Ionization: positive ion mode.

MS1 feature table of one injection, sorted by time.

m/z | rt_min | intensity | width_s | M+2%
754.515 | 16.37 | 2.5e1 | 3 | -
825.419 | 16.38 | 7.7e1 | 4 | -
865.443 | 16.38 | 6.4e1 | 4 | -
866.460 | 16.38 | 5.2e1 | 4 | -
894.502 | 16.38 | 4.4e1 | 5 | -
837.586 | 16.38 | 4.4e1 | 7 | -
841.399 | 16.38 | 3.9e1 | 5 | -
899.449 | 16.38 | 3.0e1 | 5 | -
729.486 | 16.38 | 2.7e1 | 4 | -
952.579 | 16.38 | 2.6e1 | 5 | -
939.508 | 16.38 | 2.4e1 | 5 | -
780.542 | 16.38 | 2.4e1 | 8 | -
820.467 | 16.39 | 9.4e1 | 5 | 19
479.334 | 16.39 | 2.5e1 | 4 | -
555.515 | 16.40 | 6.2e1 | 7 | -
604.263 | 16.40 | 3.1e1 | 4 | -
337.266 | 16.40 | 2.5e1 | 4 | -
793.559 | 16.41 | 5.8e1 | 6 | -
146.980 | 16.41 | 3.2e1 | 28 | -
745.581 | 16.42 | 6.1e1 | 6 | -
738.534 | 16.42 | 7.2e1 | 9 | -
142.095 | 16.42 | 4.6e1 | 17 | -
353.264 | 16.42 | 2.8e1 | 6 | -
273.164 | 16.43 | 2.6e1 | 18 | -
295.261 | 16.44 | 7.2e1 | 4 | -
144.981 | 16.44 | 6.7e1 | 53 | -
749.540 | 16.44 | 5.9e1 | 5 | -
188.954 | 16.44 | 3.7e1 | 5 | -
754.513 | 16.44 | 3.4e1 | 7 | -
433.332 | 16.44 | 2.9e1 | 5 | -
750.533 | 16.44 | 2.6e1 | 5 | -
263.233 | 16.44 | 2.5e1 | 5 | -
282.276 | 16.45 | 2.3e1 | 16 | -
177.054 | 16.45 | 2.3e1 | 5 | -
190.955 | 16.46 | 4.1e1 | 8 | -
182.959 | 16.46 | 2.5e1 | 5 | -
554.514 | 16.47 | 6.1e1 | 5 | -
574.388 | 16.47 | 2.5e1 | 3 | -
484.382 | 16.47 | 2.5e1 | 6 | -
813.509 | 16.47 | 2.3e1 | 4 | -
